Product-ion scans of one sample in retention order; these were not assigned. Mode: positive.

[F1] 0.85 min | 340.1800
110.0654 / 100, 244.1278 / 75, 266.1244 / 46, 323.1462 / 43, 147.0723 / 42, 155.0885 / 38, 227.1012 / 34, 305.1348 / 21
86.0896 / 21, 288.1096 / 20, 249.0964 / 19, 130.0463 / 17, 84.0369 / 12, 324.1499 / 11, 221.1037 / 10, 101.0645 / 9
115.0808 / 8, 245.1303 / 8, 111.0684 / 8, 271.1738 / 8, 176.0791 / 7, 299.1688 / 7

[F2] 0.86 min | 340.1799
110.0653 / 100, 244.1280 / 72, 323.1473 / 47, 155.0880 / 44, 266.1234 / 42, 147.0728 / 36, 227.1005 / 31, 288.1089 / 22
305.1351 / 17, 86.0890 / 16, 84.0376 / 13, 249.0981 / 13, 130.0458 / 12, 245.1311 / 7, 248.1114 / 7, 186.0849 / 6
176.0795 / 6, 101.0643 / 6, 324.1483 / 6, 111.0681 / 6, 221.1012 / 6, 260.1126 / 5

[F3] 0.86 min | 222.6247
130.0458 / 100, 84.0375 / 77, 173.1250 / 63, 86.0893 / 33, 201.1219 / 22, 115.0812 / 18, 136.0936 / 10, 128.1018 / 7
202.1234 / 6, 84.0762 / 6, 199.1043 / 5, 174.1269 / 5, 131.0789 / 4, 85.0222 / 4, 183.1539 / 4, 181.0920 / 4
200.1118 / 4, 120.0759 / 4, 85.0409 / 4, 102.0522 / 4, 166.1181 / 3, 150.0863 / 3

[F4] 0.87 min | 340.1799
110.0653 / 100, 244.1286 / 91, 323.1471 / 56, 266.1238 / 42, 227.0998 / 40, 147.0725 / 40, 155.0884 / 38, 86.0896 / 22
249.0967 / 20, 84.0372 / 20, 305.1359 / 17, 288.1086 / 16, 245.1330 / 13, 130.0447 / 13, 115.0806 / 10, 176.0782 / 9
186.0822 / 8, 221.1014 / 7, 267.1295 / 7, 248.1133 / 7, 205.1191 / 6, 83.0530 / 6

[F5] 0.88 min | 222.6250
130.0448 / 100, 84.0370 / 80, 173.1255 / 46, 115.0815 / 26, 201.1189 / 25, 86.0886 / 19, 85.0409 / 9, 136.0895 / 7
102.0474 / 6, 131.0469 / 6, 85.0213 / 4, 211.1363 / 4, 105.0593 / 3, 120.0797 / 3, 175.0871 / 3, 147.0750 / 3
130.0197 / 3, 181.0992 / 3, 214.1039 / 3, 202.1228 / 3, 166.1204 / 3, 127.0854 / 3

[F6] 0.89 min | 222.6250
130.0448 / 100, 84.0375 / 61, 173.1256 / 47, 115.0814 / 30, 201.1214 / 19, 86.0905 / 19, 136.0921 / 12, 131.0494 / 8
166.1200 / 7, 177.1065 / 5, 184.0938 / 5, 147.0747 / 5, 128.1019 / 5, 199.1043 / 5, 191.1116 / 4, 102.0498 / 3
85.0380 / 3, 116.0832 / 3, 104.0465 / 3, 174.1263 / 3, 159.9615 / 3, 109.0568 / 2

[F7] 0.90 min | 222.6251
130.0450 / 100, 84.0367 / 75, 173.1260 / 42, 115.0809 / 23, 201.1227 / 22, 86.0894 / 19, 136.0929 / 11, 120.0762 / 10
128.1023 / 9, 102.0543 / 8, 87.0489 / 6, 84.0776 / 6, 112.1043 / 5, 174.1267 / 5, 130.0782 / 5, 166.1206 / 4
167.1216 / 4, 199.1039 / 4, 147.0667 / 4, 202.1247 / 4, 200.1271 / 4, 173.0680 / 3

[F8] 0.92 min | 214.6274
130.0455 / 100, 84.0378 / 87, 157.1311 / 29, 185.1281 / 26, 86.0881 / 25, 115.0825 / 23, 128.0934 / 10, 213.1251 / 6
183.1115 / 6, 98.0535 / 6, 166.1185 / 6, 102.0480 / 5, 168.0991 / 4, 131.0497 / 4, 183.1431 / 4, 197.1589 / 4
76.0267 / 4, 98.9745 / 4, 147.0705 / 4, 100.0679 / 4, 105.0680 / 4, 126.0542 / 3

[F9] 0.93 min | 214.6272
130.0439 / 100, 84.0376 / 54, 86.0891 / 49, 157.1289 / 36, 115.0818 / 24, 185.1247 / 18, 166.1186 / 7, 128.0937 / 7
168.1012 / 5, 147.0722 / 5, 183.1446 / 4, 101.0622 / 4, 126.0487 / 4, 169.1105 / 4, 131.0487 / 4, 199.0948 / 3
199.1137 / 3, 213.1196 / 3, 158.1264 / 3, 187.1223 / 3, 102.0856 / 2, 148.0617 / 2

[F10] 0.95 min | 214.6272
130.0455 / 100, 84.0363 / 75, 86.0895 / 46, 157.1300 / 29, 185.1258 / 25, 115.0801 / 16, 199.1024 / 7, 116.0625 / 7
187.1173 / 6, 131.0435 / 5, 148.1066 / 5, 168.0990 / 4, 213.1215 / 4, 147.0737 / 4, 166.1149 / 4, 112.0270 / 3
85.0219 / 3, 101.0684 / 3, 168.1329 / 3, 150.1046 / 3, 167.0744 / 3, 183.1771 / 3

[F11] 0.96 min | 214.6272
130.0453 / 100, 84.0370 / 74, 115.0793 / 34, 157.1292 / 31, 185.1285 / 27, 86.0892 / 21, 213.1209 / 12, 84.0742 / 10
128.0939 / 8, 168.1014 / 7, 158.1306 / 6, 149.1050 / 5, 101.0654 / 5, 212.9829 / 5, 200.1075 / 4, 85.0379 / 4
131.0464 / 4, 195.0945 / 4, 169.0707 / 4, 199.1025 / 4, 197.1185 / 4, 169.1159 / 4

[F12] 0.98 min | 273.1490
230.1129 / 100, 195.0753 / 44, 84.0374 / 31, 118.0862 / 30, 116.0646 / 26, 86.0892 / 25, 202.1141 / 25, 152.0831 / 22
119.0760 / 21, 231.1099 / 20, 102.0471 / 18, 269.1229 / 18, 181.0946 / 17, 167.0735 / 16, 215.1344 / 15, 199.1022 / 15
241.1494 / 14, 251.1267 / 14, 173.1024 / 14, 140.0685 / 13, 262.0210 / 13, 98.1033 / 13

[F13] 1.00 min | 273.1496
230.1109 / 100, 119.0775 / 63, 118.0816 / 47, 84.0364 / 28, 192.0967 / 26, 223.1185 / 18, 212.1042 / 17, 215.1393 / 16
152.1068 / 15, 201.1133 / 15, 210.1272 / 15, 141.0620 / 15, 166.1036 / 14, 127.0778 / 14, 231.1120 / 14, 199.1057 / 13
213.0908 / 13, 171.0997 / 12, 202.1202 / 12, 116.0655 / 12, 269.1189 / 12, 102.9673 / 11

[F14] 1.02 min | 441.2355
227.1013 / 100, 230.1133 / 90, 326.1703 / 88, 441.2380 / 76, 197.1262 / 75, 169.1281 / 73, 244.1294 / 59, 329.1797 / 30
86.0876 / 26, 116.0675 / 25, 120.0746 / 20, 211.1402 / 20, 327.1785 / 20, 245.1112 / 16, 213.1158 / 15, 232.1229 / 14
229.1537 / 12, 228.1097 / 12, 231.1134 / 12, 298.1749 / 10, 185.1588 / 10, 130.0463 / 10

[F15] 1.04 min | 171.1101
171.1096 / 100, 126.0888 / 19, 86.0905 / 14, 143.1096 / 11, 87.0480 / 10, 106.9840 / 8, 84.9500 / 7, 143.1300 / 7
113.0957 / 7, 98.0874 / 7, 112.0286 / 6, 90.9385 / 5, 102.9637 / 5, 131.9693 / 4, 122.9794 / 4, 145.0357 / 4
150.0302 / 3, 154.9381 / 3

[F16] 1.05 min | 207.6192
130.0463 / 100, 84.0374 / 98, 171.1089 / 21, 143.1133 / 20, 147.0721 / 15, 86.0913 / 14, 115.0812 / 12, 85.0383 / 12
116.0641 / 9, 87.0932 / 8, 181.0933 / 8, 145.0838 / 8, 86.0763 / 7, 131.0501 / 6, 200.1023 / 6, 138.1310 / 5
170.0458 / 5, 142.9961 / 5, 146.0652 / 5, 156.1094 / 5, 141.0604 / 5, 98.0894 / 4

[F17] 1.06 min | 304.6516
244.1636 / 100, 84.0739 / 61, 147.1082 / 48, 146.0571 / 47, 85.0230 / 38, 104.0467 / 35, 129.0981 / 34, 263.1359 / 27
86.0915 / 22, 130.0819 / 22, 127.0300 / 20, 130.0460 / 20, 159.1103 / 20, 98.0523 / 16, 102.0428 / 15, 282.0984 / 15
84.0399 / 15, 275.0800 / 15, 159.0934 / 15, 145.0485 / 14, 203.0828 / 14, 258.0970 / 14

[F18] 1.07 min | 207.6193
130.0452 / 100, 84.0376 / 56, 143.1138 / 45, 86.0891 / 26, 115.0807 / 22, 171.1117 / 18, 189.0719 / 6, 131.0473 / 5
172.1085 / 5, 166.1170 / 4, 84.9502 / 4, 147.0731 / 4, 153.0925 / 4, 116.0837 / 4, 155.1125 / 3, 199.1019 / 3
75.0413 / 3, 198.1114 / 3, 85.0200 / 3, 102.0560 / 3, 110.0716 / 3, 177.1028 / 3

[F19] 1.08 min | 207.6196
130.0447 / 100, 84.0377 / 83, 86.0895 / 43, 143.1136 / 42, 115.0813 / 27, 171.1083 / 16, 147.0695 / 14, 101.0665 / 8
131.0494 / 8, 130.0235 / 6, 121.0916 / 5, 181.0934 / 5, 199.1072 / 5, 176.0972 / 5, 116.0644 / 5, 144.1176 / 4
166.1221 / 4, 156.1061 / 3, 183.1519 / 3, 162.1057 / 3, 85.0417 / 3, 102.0480 / 3

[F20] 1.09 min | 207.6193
130.0457 / 100, 84.0365 / 76, 143.1140 / 47, 86.0898 / 43, 115.0824 / 14, 171.1109 / 11, 147.0764 / 8, 131.0506 / 7
162.1006 / 5, 101.0638 / 4, 144.1085 / 4, 183.1415 / 4, 84.0762 / 3, 85.0393 / 3, 192.0950 / 3, 123.8952 / 3
189.0724 / 3, 102.0547 / 3, 181.0943 / 3, 84.0079 / 3, 199.1104 / 3, 82.0590 / 3

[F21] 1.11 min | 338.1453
84.0373 / 100, 102.0480 / 94, 148.0566 / 83, 130.0468 / 69, 245.0768 / 58, 227.0649 / 36, 199.0713 / 32, 235.0878 / 28
181.0569 / 27, 217.0802 / 26, 167.0776 / 16, 320.1353 / 15, 86.0889 / 15, 88.0309 / 14, 314.1348 / 13, 332.1374 / 13
185.0888 / 11, 326.1361 / 11, 209.0483 / 11, 107.0446 / 10, 85.0215 / 10, 198.0977 / 10

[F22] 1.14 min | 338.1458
84.0371 / 100, 148.0557 / 88, 102.0481 / 75, 130.0451 / 72, 245.0769 / 50, 217.0782 / 36, 157.0931 / 34, 180.0751 / 27
227.0633 / 27, 199.0699 / 27, 167.0765 / 23, 185.0908 / 22, 316.1514 / 21, 235.0905 / 20, 326.1333 / 20, 103.0509 / 17
187.1060 / 15, 207.1074 / 14, 244.1283 / 14, 86.0887 / 14, 120.0751 / 13, 199.1111 / 13

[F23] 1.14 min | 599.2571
203.1004 / 100, 136.0701 / 18, 204.1027 / 14, 249.1246 / 7, 376.1858 / 6, 188.0891 / 6, 479.2122 / 6, 277.1188 / 5
563.2333 / 5, 333.1460 / 5, 397.1694 / 4, 480.2195 / 4, 207.1070 / 4, 515.2128 / 4, 366.1658 / 4, 369.1661 / 3
379.1449 / 3, 233.1270 / 3, 343.1250 / 3, 362.1466 / 3, 86.0537 / 3, 437.2042 / 3

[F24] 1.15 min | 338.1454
102.0486 / 100, 148.0569 / 69, 130.0451 / 68, 84.0379 / 66, 110.0652 / 52, 245.0783 / 50, 244.1327 / 44, 244.1668 / 43
180.0755 / 38, 84.0747 / 38, 227.0643 / 34, 193.0901 / 29, 116.0652 / 26, 153.0567 / 26, 181.0563 / 24, 314.1386 / 23
306.1212 / 23, 305.1368 / 22, 199.0699 / 21, 217.0813 / 21, 323.1479 / 20, 136.0736 / 19

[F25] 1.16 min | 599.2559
203.1004 / 100, 136.0723 / 35, 277.1245 / 13, 249.1223 / 12, 204.1002 / 12, 397.1546 / 11, 563.2361 / 9, 188.0880 / 8
207.1095 / 7, 379.1512 / 7, 479.2161 / 7, 437.2045 / 6, 596.2755 / 5, 86.0536 / 5, 160.0699 / 5, 152.0653 / 5
117.0683 / 5, 206.0972 / 5, 333.1415 / 5, 597.2974 / 5, 545.2349 / 4, 480.2256 / 4

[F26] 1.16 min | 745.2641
328.1165 / 100, 647.2892 / 99, 608.1952 / 98, 199.0691 / 55, 171.0724 / 54, 745.2690 / 54, 426.0948 / 50, 397.1306 / 39
513.1221 / 38, 626.1950 / 36, 528.2266 / 35, 297.0434 / 34, 173.1232 / 31, 415.1475 / 30, 181.0578 / 29, 310.0946 / 29
609.1815 / 29, 510.2220 / 28, 391.1989 / 25, 86.0896 / 24, 264.0959 / 23, 217.0946 / 22

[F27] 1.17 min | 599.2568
203.0991 / 100, 479.2179 / 28, 277.1164 / 15, 204.1059 / 14, 366.1721 / 14, 397.1635 / 13, 120.0744 / 13, 136.0719 / 12
313.1161 / 11, 160.0691 / 9, 86.0552 / 9, 249.1171 / 8, 545.2330 / 8, 599.2603 / 7, 188.0902 / 7, 170.0852 / 7
247.1473 / 7, 596.2214 / 7, 178.0869 / 6, 207.1125 / 6, 526.2010 / 6, 463.5064 / 6

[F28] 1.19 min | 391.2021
244.1285 / 100, 355.1866 / 40, 391.2022 / 37, 343.1187 / 31, 230.1403 / 30, 130.0448 / 27, 357.1996 / 26, 120.0752 / 21
136.0822 / 19, 234.1179 / 18, 309.1794 / 18, 147.0741 / 17, 277.1646 / 17, 249.1729 / 16, 110.0657 / 14, 245.1314 / 14
116.0655 / 13, 181.0488 / 13, 375.2200 / 13, 217.1296 / 12, 372.1725 / 12, 356.1909 / 11

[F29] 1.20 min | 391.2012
244.1279 / 100, 391.2029 / 67, 230.1353 / 52, 355.1892 / 48, 245.1278 / 44, 120.0768 / 43, 187.1418 / 40, 215.1375 / 35
373.1990 / 34, 86.0889 / 33, 277.1683 / 33, 356.1938 / 31, 147.0740 / 29, 309.1830 / 28, 249.1653 / 24, 84.0340 / 23
178.1327 / 21, 151.0404 / 20, 374.2112 / 20, 130.0445 / 19, 110.0640 / 19, 124.1093 / 18

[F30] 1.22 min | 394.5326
148.0564 / 100, 84.0368 / 86, 376.1925 / 53, 130.0452 / 52, 110.0658 / 52, 223.1553 / 49, 102.0499 / 41, 178.1296 / 33
251.1469 / 30, 361.1964 / 27, 86.0872 / 21, 84.0761 / 19, 234.1213 / 19, 235.0920 / 17, 392.1974 / 15, 245.1306 / 15
179.1352 / 14, 330.1862 / 13, 376.6908 / 13, 382.8639 / 13, 111.0718 / 13, 375.2108 / 12

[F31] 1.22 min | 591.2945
591.2924 / 100, 332.1417 / 25, 223.1548 / 23, 110.0648 / 16, 178.1325 / 14, 244.1288 / 10, 235.0914 / 9, 84.0739 / 7
361.1995 / 7, 517.7573 / 7, 129.0957 / 6, 333.1491 / 6, 136.0793 / 5, 86.0910 / 5, 474.2555 / 5, 484.2072 / 5
157.0943 / 5, 138.1233 / 5, 518.2696 / 5, 187.1048 / 5, 138.0601 / 4, 425.7261 / 4

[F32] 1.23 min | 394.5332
148.0559 / 100, 110.0657 / 98, 130.0450 / 77, 84.0370 / 68, 376.1898 / 67, 102.0493 / 65, 223.1536 / 39, 251.1469 / 34
178.1328 / 34, 235.0903 / 28, 309.1815 / 27, 274.8214 / 24, 157.0936 / 24, 376.6896 / 23, 84.0739 / 20, 129.0981 / 20
330.1761 / 19, 361.1989 / 18, 187.1056 / 18, 217.0790 / 17, 245.1318 / 16, 86.0899 / 15

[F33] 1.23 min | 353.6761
175.0878 / 100, 127.0810 / 94, 260.1951 / 83, 86.0883 / 66, 147.1098 / 62, 104.0444 / 46, 166.0828 / 39, 130.0820 / 39
203.0835 / 39, 129.0961 / 38, 120.0788 / 35, 84.0365 / 31, 84.0741 / 24, 141.0626 / 22, 176.0876 / 21, 245.0732 / 20
329.6662 / 19, 281.1117 / 19, 136.0720 / 18, 188.0732 / 18, 128.0851 / 17, 261.0797 / 17

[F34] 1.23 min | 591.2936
591.2946 / 100, 332.1460 / 29, 110.0657 / 22, 223.1537 / 20, 178.1296 / 10, 251.1495 / 8, 361.1992 / 5, 235.0926 / 5
517.7705 / 4, 111.0683 / 4, 129.0967 / 4, 425.7206 / 4, 239.1492 / 3, 240.1337 / 3, 185.0892 / 3, 474.2534 / 3
224.1503 / 3, 373.1739 / 3, 367.2093 / 3, 86.0876 / 2, 187.1060 / 2, 138.1205 / 2

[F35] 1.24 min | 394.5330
148.0561 / 100, 110.0662 / 80, 130.0449 / 75, 84.0374 / 65, 102.0483 / 59, 376.1924 / 58, 223.1547 / 52, 235.0940 / 29
178.1303 / 28, 251.1472 / 25, 129.0974 / 24, 376.6922 / 21, 379.2080 / 20, 84.0723 / 16, 330.1789 / 14, 275.1596 / 12
86.0888 / 12, 185.0900 / 12, 309.6695 / 11, 240.1336 / 11, 167.0795 / 11, 199.0659 / 11

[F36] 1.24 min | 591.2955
591.2935 / 100, 332.1459 / 29, 110.0654 / 25, 223.1528 / 20, 251.1509 / 17, 178.1319 / 17, 129.0973 / 12, 474.2497 / 11
517.7662 / 7, 244.1285 / 7, 425.7263 / 6, 333.1511 / 6, 361.2018 / 5, 240.1313 / 5, 474.7511 / 5, 518.2726 / 5
316.1515 / 4, 239.1454 / 4, 582.2889 / 4, 235.0887 / 4, 138.0630 / 4, 201.1229 / 3

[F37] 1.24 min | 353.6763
127.0822 / 100, 175.0881 / 61, 260.1934 / 48, 84.0738 / 42, 147.1102 / 34, 130.0784 / 31, 104.0473 / 27, 129.0981 / 24
82.0566 / 21, 86.0879 / 21, 203.0804 / 19, 245.0754 / 16, 120.0785 / 16, 176.0872 / 14, 201.1238 / 14, 159.0671 / 14
102.0477 / 13, 84.0374 / 12, 264.1081 / 12, 233.0952 / 12, 200.0654 / 12, 105.0510 / 11

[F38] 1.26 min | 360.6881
116.0646 / 100, 86.0887 / 65, 110.0646 / 61, 360.6829 / 53, 129.0986 / 42, 199.1800 / 37, 289.1643 / 29, 152.0834 / 22
284.1606 / 22, 209.0907 / 19, 175.1067 / 17, 358.1822 / 17, 157.1281 / 16, 199.0551 / 16, 271.1436 / 15, 85.0777 / 15
84.0746 / 14, 130.0452 / 14, 87.0913 / 14, 122.0458 / 14, 156.0698 / 13, 192.0489 / 13

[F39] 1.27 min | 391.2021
110.0655 / 100, 148.0566 / 78, 86.0900 / 71, 244.1269 / 52, 223.1535 / 48, 84.0385 / 46, 102.0490 / 44, 130.0448 / 39
376.1931 / 37, 245.1307 / 31, 373.1939 / 31, 178.1309 / 30, 129.0961 / 27, 391.1997 / 24, 120.0771 / 23, 84.0741 / 21
147.0737 / 20, 233.1435 / 19, 270.1810 / 18, 355.1868 / 16, 230.1379 / 16, 235.0869 / 16

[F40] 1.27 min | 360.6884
116.0662 / 100, 360.6880 / 94, 110.0648 / 60, 289.1659 / 45, 129.0970 / 41, 175.1073 / 29, 86.0907 / 29, 130.0451 / 23
178.1333 / 22, 251.1521 / 18, 148.0526 / 17, 84.0744 / 17, 312.1524 / 17, 120.0623 / 16, 130.1050 / 16, 241.0818 / 15
247.1004 / 15, 189.1172 / 14, 235.1018 / 14, 169.1301 / 14, 347.1477 / 13, 352.1429 / 13

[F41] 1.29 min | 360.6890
116.0658 / 100, 360.6876 / 99, 110.0637 / 44, 84.0727 / 29, 244.1267 / 25, 152.0768 / 21, 289.1621 / 20, 84.0381 / 20
129.0976 / 18, 253.1292 / 18, 156.0741 / 15, 86.0897 / 15, 182.0449 / 14, 130.0464 / 14, 117.0676 / 13, 100.0680 / 11
212.0949 / 11, 233.1449 / 11, 272.1497 / 10, 183.1119 / 10, 177.1228 / 10, 143.1104 / 9

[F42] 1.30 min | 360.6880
116.0660 / 100, 110.0662 / 73, 129.0978 / 63, 84.0734 / 51, 86.0903 / 44, 360.6875 / 39, 84.0372 / 30, 213.1605 / 23
226.1146 / 23, 83.0527 / 20, 303.1434 / 19, 244.1308 / 19, 289.1559 / 18, 176.1149 / 14, 157.1278 / 14, 182.0850 / 14
251.1511 / 13, 181.0581 / 13, 139.0467 / 12, 317.3731 / 12, 268.0761 / 11, 359.1801 / 11

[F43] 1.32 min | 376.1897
86.0892 / 100, 376.1893 / 94, 199.1793 / 45, 358.1826 / 33, 261.1447 / 33, 312.1915 / 28, 125.0652 / 28, 267.1344 / 24
227.1724 / 21, 155.0786 / 20, 229.1534 / 20, 181.0938 / 19, 173.1239 / 18, 233.1261 / 18, 245.0979 / 17, 153.0941 / 17
359.1652 / 15, 129.0938 / 12, 294.1810 / 12, 219.1304 / 12, 241.1540 / 12, 116.0636 / 12

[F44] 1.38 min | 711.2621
711.2548 / 100, 613.2866 / 93, 296.1221 / 85, 167.0784 / 84, 344.1822 / 56, 413.2001 / 55, 595.2765 / 48, 321.1556 / 45
199.1070 / 39, 594.1780 / 31, 210.1238 / 29, 478.1971 / 27, 614.2882 / 26, 511.1772 / 22, 576.1727 / 21, 250.1206 / 19
139.0802 / 19, 229.1187 / 18, 676.2544 / 17, 244.1297 / 17, 708.3054 / 17, 227.1072 / 16

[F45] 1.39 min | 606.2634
606.2664 / 100, 376.1697 / 69, 245.0771 / 66, 475.1676 / 66, 217.0801 / 62, 505.2095 / 37, 102.0475 / 34, 203.1002 / 29
158.0787 / 27, 86.0893 / 27, 141.0639 / 24, 212.1302 / 23, 266.0801 / 22, 358.1610 / 21, 247.0602 / 20, 458.1469 / 19
140.0646 / 19, 568.3059 / 19, 248.1637 / 18, 231.0958 / 17, 363.0917 / 17, 185.0856 / 17

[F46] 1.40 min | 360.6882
116.0652 / 100, 360.6878 / 89, 110.0662 / 71, 129.0972 / 49, 289.1569 / 39, 84.0724 / 20, 176.1147 / 18, 303.1586 / 12
312.1599 / 9, 84.0377 / 8, 166.0585 / 8, 102.0531 / 8, 235.1199 / 8, 86.0890 / 7, 156.0714 / 6, 189.1201 / 6
178.1342 / 6, 355.1634 / 6, 83.0515 / 5, 226.1153 / 5, 152.1405 / 5, 281.1598 / 5

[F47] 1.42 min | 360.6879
116.0644 / 100, 360.6873 / 93, 110.0645 / 46, 289.1587 / 36, 129.0969 / 24, 84.0733 / 18, 303.1547 / 15, 355.1613 / 8
251.1502 / 6, 235.1183 / 6, 117.0692 / 6, 226.1157 / 6, 156.0699 / 6, 176.1155 / 5, 333.0512 / 4, 86.0889 / 4
84.0372 / 4, 253.1324 / 4, 223.1562 / 3, 239.1388 / 3, 93.0365 / 3, 359.1729 / 3

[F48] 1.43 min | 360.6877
360.6873 / 100, 116.0652 / 77, 110.0648 / 36, 129.0975 / 29, 289.1577 / 28, 303.1550 / 20, 84.0735 / 12, 86.0880 / 9
84.0374 / 9, 355.1617 / 6, 352.1791 / 5, 176.1160 / 5, 117.0676 / 5, 239.1439 / 5, 251.1500 / 4, 226.1172 / 4
312.1591 / 4, 83.0526 / 4, 111.0684 / 4, 351.6782 / 4, 199.0686 / 3, 262.1217 / 3

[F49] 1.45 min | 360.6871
116.0651 / 100, 360.6870 / 94, 110.0656 / 66, 129.0965 / 44, 289.1583 / 37, 84.0731 / 31, 86.0885 / 18, 176.1167 / 15
303.1558 / 13, 226.1120 / 8, 84.0368 / 8, 117.0678 / 7, 355.1686 / 7, 93.0375 / 7, 253.1282 / 7, 139.0856 / 6
239.1411 / 6, 223.1522 / 5, 181.0591 / 5, 312.1598 / 5, 251.1427 / 4, 209.0869 / 4

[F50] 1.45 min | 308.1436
284.1446 / 100, 129.0969 / 93, 240.1332 / 59, 84.0738 / 56, 150.0529 / 56, 275.1300 / 55, 84.0354 / 44, 102.0482 / 30
195.1118 / 25, 133.0252 / 20, 104.0466 / 19, 111.0855 / 19, 209.0937 / 18, 86.0888 / 18, 181.0976 / 18, 223.1099 / 18
151.0594 / 17, 130.1000 / 16, 105.0468 / 15, 252.1380 / 15, 222.1183 / 15, 205.0952 / 15

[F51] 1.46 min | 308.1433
129.0969 / 100, 284.1402 / 75, 84.0730 / 54, 240.1336 / 49, 150.0550 / 30, 104.0471 / 29, 84.0375 / 28, 181.0930 / 24
209.0899 / 24, 275.1357 / 23, 102.0500 / 19, 205.0990 / 17, 86.0892 / 16, 210.0928 / 16, 227.1114 / 14, 133.0257 / 14
195.1087 / 12, 211.1101 / 12, 250.1190 / 11, 116.0703 / 11, 146.0595 / 10, 222.1335 / 9

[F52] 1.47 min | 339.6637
235.0800 / 100, 190.0578 / 55, 322.1159 / 50, 244.1288 / 47, 304.1047 / 45, 147.0714 / 30, 217.0690 / 28, 193.0692 / 25
227.1010 / 23, 189.0746 / 19, 86.0883 / 17, 236.0841 / 16, 130.0435 / 14, 294.1144 / 13, 323.1140 / 13, 305.1105 / 12
110.0710 / 11, 165.0762 / 11, 172.0475 / 11, 218.0597 / 11, 84.0362 / 10, 101.0652 / 9

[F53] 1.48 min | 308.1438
240.1347 / 100, 129.0966 / 95, 84.0742 / 90, 284.1399 / 57, 104.0479 / 49, 275.1351 / 46, 84.0371 / 43, 222.1222 / 43
209.0936 / 32, 150.0546 / 30, 205.0987 / 23, 195.1139 / 22, 211.1172 / 19, 247.1101 / 19, 133.0265 / 17, 130.0460 / 14
241.1376 / 14, 199.1040 / 13, 102.0470 / 12, 139.0780 / 12, 287.1367 / 11, 151.0614 / 10

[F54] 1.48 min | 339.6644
235.0817 / 100, 322.1136 / 63, 190.0597 / 54, 244.1274 / 43, 304.1041 / 28, 147.0739 / 22, 189.0750 / 21, 227.1011 / 17
217.0699 / 17, 193.0706 / 16, 86.0901 / 14, 218.0554 / 11, 323.1107 / 10, 228.1003 / 9, 110.0669 / 8, 305.1042 / 8
172.0455 / 7, 236.0790 / 7, 294.1223 / 7, 161.0690 / 7, 245.1304 / 6, 259.0787 / 5

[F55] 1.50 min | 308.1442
129.0970 / 100, 284.1396 / 65, 275.1333 / 39, 84.0374 / 37, 84.0726 / 26, 240.1331 / 25, 116.0661 / 17, 150.0536 / 15
222.1229 / 12, 199.1060 / 10, 209.0900 / 10, 253.1255 / 10, 308.1414 / 10, 110.0685 / 9, 168.1004 / 9, 182.1085 / 8
133.0240 / 8, 167.0778 / 8, 231.1300 / 8, 171.0898 / 7, 130.1015 / 7, 187.0470 / 7

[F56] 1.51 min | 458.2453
217.1178 / 100, 261.1234 / 94, 197.1260 / 77, 360.6879 / 76, 203.1009 / 52, 361.1891 / 31, 244.1296 / 31, 262.1261 / 28
86.0897 / 26, 129.0979 / 26, 341.2569 / 25, 456.3235 / 24, 136.0712 / 21, 327.1162 / 21, 218.1212 / 14, 245.1331 / 14
215.1376 / 12, 116.0657 / 11, 84.0740 / 9, 198.1301 / 9, 107.0440 / 8, 361.6878 / 8

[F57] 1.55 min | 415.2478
316.1867 / 100, 244.1256 / 75, 197.1264 / 60, 219.1100 / 58, 183.1505 / 54, 237.1194 / 48, 86.0906 / 38, 211.1363 / 28
169.1272 / 24, 147.0689 / 23, 110.0675 / 22, 310.2203 / 16, 413.2091 / 16, 229.1530 / 15, 349.1840 / 14, 284.1341 / 14
247.1285 / 13, 397.1852 / 13, 396.2258 / 13, 182.0957 / 11, 187.0983 / 11, 233.1071 / 11

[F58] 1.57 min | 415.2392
219.1097 / 100, 316.1890 / 56, 244.1279 / 43, 197.1271 / 26, 310.2177 / 25, 229.1553 / 24, 86.0889 / 23, 237.1202 / 23
147.0725 / 17, 183.1459 / 15, 238.1230 / 14, 129.0938 / 13, 130.0449 / 12, 240.1675 / 11, 169.1314 / 11, 315.1131 / 11
117.0695 / 10, 270.1900 / 10, 187.1037 / 10, 211.1364 / 9, 221.1139 / 9, 84.0409 / 9

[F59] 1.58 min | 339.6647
235.0818 / 100, 244.1277 / 56, 322.1195 / 52, 315.0631 / 46, 207.0836 / 34, 190.0569 / 26, 304.1016 / 26, 84.0368 / 21
193.0672 / 20, 120.0759 / 17, 147.0705 / 17, 227.1016 / 17, 197.1221 / 16, 316.0625 / 15, 130.0420 / 14, 236.0852 / 14
297.0528 / 13, 117.0677 / 11, 233.1053 / 11, 165.0742 / 11, 136.0737 / 11, 326.7025 / 10

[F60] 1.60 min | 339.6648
235.0807 / 100, 190.0597 / 53, 244.1273 / 49, 322.1164 / 35, 207.0865 / 28, 193.0679 / 27, 147.0718 / 26, 315.0667 / 26
165.0741 / 25, 304.1071 / 19, 161.0685 / 15, 217.0707 / 13, 287.1252 / 11, 102.0457 / 11, 130.0447 / 10, 295.1260 / 10
245.1304 / 10, 86.0905 / 10, 323.1132 / 10, 189.0742 / 9, 141.9847 / 9, 84.0365 / 8

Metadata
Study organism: Homo sapiens
MS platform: maXis
Material: culture supernatant
Method: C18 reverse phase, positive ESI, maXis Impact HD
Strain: Achromobacter xylosoxidans C54
Medium: tryptic soy broth
Setting: aerobic
Extract: SPE, 100% methanol elution
Data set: HMP cultures full set
